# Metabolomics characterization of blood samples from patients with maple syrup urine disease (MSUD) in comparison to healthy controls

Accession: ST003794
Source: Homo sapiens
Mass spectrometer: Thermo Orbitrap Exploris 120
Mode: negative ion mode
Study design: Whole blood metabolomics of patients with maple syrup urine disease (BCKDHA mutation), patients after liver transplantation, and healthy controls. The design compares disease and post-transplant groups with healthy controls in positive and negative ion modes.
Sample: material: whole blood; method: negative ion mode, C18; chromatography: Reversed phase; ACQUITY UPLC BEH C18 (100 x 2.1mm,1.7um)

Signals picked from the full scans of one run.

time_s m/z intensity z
51 135.0303 7.0e7 -
52 94.9240 8.8e6 -
53 135.0302 8.6e7 1
53 128.0343 1.7e7 1
53 171.0071 6.3e6 1
53 91.0026 3.7e7 -
54 94.9240 9.3e6 -
55 151.0253 5.0e7 -
55 102.9557 4.2e6 -
56 89.0233 7.9e7 -
56 151.0252 5.7e7 -
56 91.0026 3.8e7 -
57 112.9846 4.8e6 -
59 151.0252 8.1e7 1
59 130.0863 4.4e6 -
60 89.0233 6.7e7 -
61 96.9685 4.7e7 -
62 89.0233 6.0e7 -
62 279.0389 5.6e7 1
62 243.0620 1.7e7 1
62 154.9274 1.0e7 -
62 117.0183 2.1e7 1
63 96.9685 5.2e7 1
63 320.0620 9.4e6 1
63 134.8937 4.8e6 -
64 96.9685 5.3e7 -
64 180.0659 8.6e6 1
64 96.9590 7.2e6 -
64 78.9579 1.2e7 -
64 132.9453 5.1e6 -
65 91.0026 3.6e7 -
65 80.9738 4.4e6 -
65 130.0500 5.6e6 1
66 89.0233 6.1e7 -
66 94.9240 9.6e6 -
66 160.8411 5.6e6 1
68 89.0234 5.4e7 -
71 91.0026 3.4e7 -
71 91.0026 3.4e7 -
71 92.9270 1.2e7 -
71 96.9685 2.9e7 -
71 130.0864 7.4e6 1
73 89.0234 6.0e7 -
74 130.0864 5.3e6 -
75 102.9557 5.4e6 -
75 91.0026 3.8e7 -
75 96.9685 3.2e7 -
75 112.9846 6.5e6 -
76 91.0025 3.2e7 -
78 89.0233 5.1e7 -
78 96.9685 3.8e7 -
78 91.0026 3.4e7 -
80 96.9685 3.9e7 -
81 267.0734 2.0e8 1
81 303.0500 2.7e7 1
81 346.0554 1.3e7 1
81 362.0504 1.1e7 1
81 325.0318 9.4e6 1
81 365.0499 6.9e6 1
81 298.0695 5.1e6 1
83 91.0026 3.7e7 -
84 162.8383 4.9e6 -
84 92.9269 1.1e7 -
84 160.8412 5.2e6 -
84 89.0234 4.4e7 -
86 91.0026 3.4e7 -
86 94.9240 7.4e6 -
88 102.9557 4.7e6 -
91 91.0026 3.5e7 -
91 96.9685 2.8e7 -
94 96.9685 2.6e7 -
96 283.0683 7.6e6 -
97 89.0233 5.7e7 -
97 91.0025 3.6e7 -
101 94.9240 4.8e6 -
101 91.0025 3.6e7 -
101 169.1023 1.3e7 -
103 91.0025 3.7e7 -
103 94.9240 4.9e6 -
104 91.0025 3.6e7 -
104 164.0710 2.6e7 1
106 102.9557 4.3e6 -
108 112.9846 6.7e6 -
108 94.9240 4.3e6 -
108 89.0233 4.1e7 -
110 91.0026 3.6e7 -
111 89.0233 4.1e7 -
113 162.8382 6.2e6 -
114 162.8382 6.0e6 -
114 96.9685 2.3e7 -
116 91.0025 3.7e7 -
116 89.0233 4.3e7 -
116 96.9685 2.3e7 -
117 91.0025 3.7e7 -
117 89.0233 4.4e7 -
117 78.9579 5.2e6 -
120 89.0233 4.5e7 -
121 91.0025 3.8e7 -
121 96.9685 2.2e7 -
122 91.0025 3.6e7 -
124 89.0233 4.9e7 1
124 195.8103 1.5e7 -
124 199.8044 1.0e7 -
124 162.8382 4.1e6 -
125 91.0025 3.6e7 -
125 197.8074 2.0e7 1
127 89.0233 4.9e7 -
127 91.0025 3.8e7 -
128 91.0025 3.7e7 -
133 89.0233 4.6e7 -
133 91.0026 3.8e7 -
135 91.0026 3.8e7 -
135 96.9590 5.8e6 -
137 96.9590 5.5e6 -
137 89.0233 4.2e7 -
138 91.0026 3.7e7 -
140 89.0234 3.9e7 -
143 89.0234 3.5e7 1
145 89.0233 3.8e7 -
147 91.0026 3.8e7 -
148 89.0233 3.8e7 -
148 91.0026 3.7e7 -
151 91.0026 3.7e7 -
151 96.9590 4.8e6 -
152 89.0233 3.7e7 -
152 91.0026 3.5e7 -
154 91.0026 3.7e7 -
154 89.0233 3.5e7 -
159 91.0026 3.7e7 -
160 89.0233 3.4e7 -
163 91.0027 3.4e7 -
163 91.0026 3.8e7 -
163 96.9590 4.4e6 -
165 89.0233 3.2e7 -
166 91.0026 3.7e7 -
169 89.0233 3.0e7 -
170 218.1030 1.0e7 1
170 245.1140 5.7e6 1
171 91.0026 3.9e7 -
171 91.0026 3.5e7 -
172 89.0233 2.9e7 -
173 89.0233 2.9e7 -
174 91.0026 3.5e7 -
175 89.0233 2.8e7 -
177 89.0233 2.8e7 -
177 91.0026 3.8e7 -
178 148.9488 4.7e6 -
178 89.0233 2.8e7 -
179 89.0233 2.9e7 -
180 89.0233 2.9e7 -
181 91.0026 4.1e7 -
182 89.0233 2.9e7 -
183 89.0233 3.0e7 -
185 91.0026 4.0e7 -
185 91.0026 3.9e7 -
187 89.0233 3.1e7 1
188 205.8391 4.2e6 -
188 207.8362 4.1e6 -
188 158.9777 1.0e7 -
189 89.0233 2.9e7 -
190 148.9489 5.7e6 1
190 89.0233 2.9e7 -
191 91.0026 4.0e7 -
192 89.0233 2.9e7 -
193 203.0821 2.5e7 1
193 91.0026 4.0e7 -
195 91.0026 4.0e7 -
195 312.0129 4.1e6 -
195 89.0233 2.9e7 -
196 198.0321 1.8e8 1
196 181.0054 5.9e6 1
196 116.9275 5.4e6 -
196 190.0537 3.4e7 1
196 266.0200 4.7e6 1
198 279.0984 4.4e6 1
199 91.0025 4.5e7 -
201 91.0025 4.1e7 -
204 89.0233 2.5e7 -
204 91.0026 4.2e7 -
206 162.8382 1.1e7 -
207 91.0026 4.3e7 -
212 91.0026 4.4e7 -
213 91.0026 4.0e7 -
215 91.0026 4.2e7 -
220 91.0026 4.3e7 -
222 91.0026 4.4e7 -
222 89.0233 2.1e7 -
223 162.8383 1.0e7 -
225 91.0026 4.2e7 -
226 148.9489 1.1e7 -
226 138.9200 6.7e6 -
226 89.0233 2.0e7 -
230 89.0233 2.0e7 -
230 91.0026 4.5e7 -
231 91.0026 4.4e7 -
237 91.0025 4.5e7 -
239 89.0233 2.1e7 -
239 192.0660 1.1e7 1
241 91.0026 4.7e7 -
245 138.9200 8.6e6 -
246 91.0025 4.5e7 -
247 374.2212 2.0e7 1
247 384.2499 7.3e6 1
254 91.0025 4.4e7 -
255 91.0025 4.7e7 -
259 91.0025 4.5e7 -
262 128.8911 4.4e6 -
263 89.0233 1.9e7 -
266 91.0025 4.7e7 1
268 92.9269 4.3e6 -
269 128.8911 4.8e6 -
269 91.0025 4.6e7 -
272 91.0025 4.6e7 -
273 128.8911 5.0e6 -
273 91.0025 4.4e7 -
274 91.0025 4.8e7 -
276 92.9269 4.3e6 -
278 497.3336 5.8e6 1
278 487.3049 1.7e7 1
279 92.9269 4.4e6 -
280 91.0025 4.7e7 -
281 155.9102 7.0e6 -
282 128.8911 5.6e6 -
285 207.8362 8.7e6 -
285 92.9269 4.7e6 -
286 158.9777 1.6e7 1
287 128.8911 6.4e6 -
289 91.0025 4.7e7 -
291 92.9269 4.9e6 -
292 202.1079 6.0e6 1
293 91.0026 4.7e7 1
293 80.9738 4.1e6 -
294 91.0026 4.6e7 -
297 91.0025 4.7e7 -
298 80.9738 4.1e6 -
298 128.8911 7.5e6 -
299 92.9269 5.1e6 -
300 91.0026 4.7e7 -
301 128.8912 7.0e6 -
302 158.9777 1.6e7 -
302 80.9738 4.3e6 -
303 92.9271 4.4e6 -
303 236.0925 4.1e6 1
305 158.9777 1.7e7 -
305 205.8391 9.0e6 -
306 91.0026 4.7e7 -
306 128.8912 7.5e6 -
306 92.9270 5.2e6 -
308 128.8911 8.5e6 -
309 80.9738 4.7e6 -
312 128.8912 8.4e6 -
312 80.9738 4.5e6 -
312 92.9271 5.0e6 -
312 91.0026 5.2e7 -
314 92.9271 5.4e6 -
314 80.9738 4.6e6 -
314 91.0026 4.8e7 -
315 158.9777 1.5e7 -
316 112.9846 4.1e6 -
316 128.8912 8.9e6 -
317 91.0026 5.1e7 -
318 158.9777 1.7e7 1
318 80.9738 4.6e6 -
318 110.9250 4.2e6 -
320 91.0026 4.6e7 -
321 158.9777 1.6e7 -
321 94.9240 4.4e6 -
321 91.0026 4.7e7 -
322 128.8911 9.5e6 -
322 92.9269 6.4e6 -
322 158.9777 1.5e7 -
325 353.0486 7.1e6 1
325 91.0026 4.8e7 -
325 158.9777 1.6e7 -
326 148.9489 2.0e7 -
326 128.8912 9.6e6 -
326 91.0026 4.7e7 -
327 80.9738 4.7e6 -
328 92.9269 6.6e6 -
329 94.9240 4.8e6 -
330 91.0026 5.1e7 -
330 158.9777 1.6e7 -
330 110.9250 4.4e6 -
331 80.9738 5.2e6 -
332 110.9249 4.1e6 -
334 92.9270 5.7e6 -
334 80.9738 5.5e6 -
336 209.9485 2.4e7 1
336 128.8911 1.1e7 -
337 138.9200 2.4e7 -
337 244.8694 8.0e6 1
337 110.9249 4.5e6 -
338 242.8722 6.4e6 1
338 89.0233 1.9e7 -
338 94.9240 4.3e6 -
339 92.9269 7.1e6 -
339 148.9489 2.4e7 1
339 158.9777 2.0e7 1
339 262.9300 7.4e6 1
339 272.9589 4.5e6 1
340 252.9011 1.3e7 -
340 254.8983 1.2e7 1
342 279.9201 8.1e6 -
342 165.9391 7.9e6 -
342 281.9173 4.9e6 -
342 110.9249 4.8e6 -
343 158.9777 1.8e7 -
343 92.9271 5.9e6 -
343 187.0969 4.5e6 1
343 91.0026 5.2e7 -
344 134.8937 4.2e6 -
345 160.8412 5.8e7 -
345 158.9777 1.6e7 -
345 80.9739 4.7e6 -
347 599.2673 4.7e6 2
348 92.9271 7.4e6 -
348 110.9250 4.9e6 -
349 160.8412 1.0e8 1
349 164.8353 3.3e7 -
349 138.9200 2.8e7 -
349 158.8459 7.2e6 -
350 91.0026 5.0e7 -
350 82.9708 4.0e6 -
351 140.9171 2.1e7 1
351 139.9208 4.3e6 1
351 128.8911 1.3e7 -
351 94.9240 7.5e6 -
352 165.9782 6.6e6 1
352 192.9582 4.2e6 -
352 269.8914 4.2e6 -
353 155.9103 2.3e7 1
354 132.8854 5.4e6 -
354 82.9708 4.6e6 -
354 159.9046 4.3e6 -
354 182.9294 6.0e7 1
354 157.9074 1.8e7 -
354 130.8882 1.4e7 -
354 112.9845 4.6e6 -
356 94.9240 1.2e7 -
356 91.0026 4.7e7 -
356 685.1997 9.4e6 1
358 221.0815 1.7e8 1
358 80.9738 1.4e7 -
358 279.0403 7.8e6 1
358 315.0045 4.3e6 1
358 381.9230 5.8e6 1
359 128.8911 9.2e6 -
359 421.1419 6.5e6 1
360 91.0026 4.7e7 -
361 209.9485 1.9e8 1
361 303.1447 9.4e6 1
362 449.1729 7.3e6 1
363 128.8912 8.3e6 -
363 102.9557 5.8e6 -
364 353.1789 5.1e6 1
365 411.3049 3.4e7 1
365 447.2814 3.3e7 1
365 469.2632 5.5e6 1
365 187.8603 8.5e6 -
365 189.8573 5.5e6 -
365 112.9845 4.2e6 -
366 82.9708 7.5e6 -
366 92.9269 2.7e7 -
367 91.0026 4.5e7 -
367 205.8391 1.3e7 -
367 112.9845 4.8e6 -
369 94.9240 1.8e7 -
369 172.8417 5.1e6 -
369 197.8073 1.3e8 1
370 195.8103 1.0e8 1
370 201.8014 1.4e7 1
370 174.8388 5.1e6 -
370 265.1478 4.8e6 1
370 794.5465 4.1e6 -
370 193.8149 7.0e6 -
371 297.1527 5.6e6 1
372 524.2772 5.0e6 1
372 80.9738 2.1e7 -
373 500.2775 8.1e6 1
373 450.2620 4.7e6 1
374 311.1684 3.0e7 1
374 82.9708 8.7e6 -
375 207.8362 1.2e7 -
375 100.9325 5.7e6 -
376 89.0233 1.3e7 -
377 91.0026 4.0e7 -
377 112.9845 6.1e6 -
378 341.1787 6.2e6 1
378 325.1841 7.3e7 1
378 452.2776 7.3e6 1
379 764.4991 7.4e6 1
379 774.5283 5.0e6 1
379 478.2930 1.6e7 1
380 100.9325 1.3e7 -
380 132.8992 4.1e6 -
381 355.1944 1.0e7 1
381 153.8677 3.9e7 -
381 155.8647 2.5e7 -
381 157.8619 4.3e6 -
381 154.8679 4.3e6 -
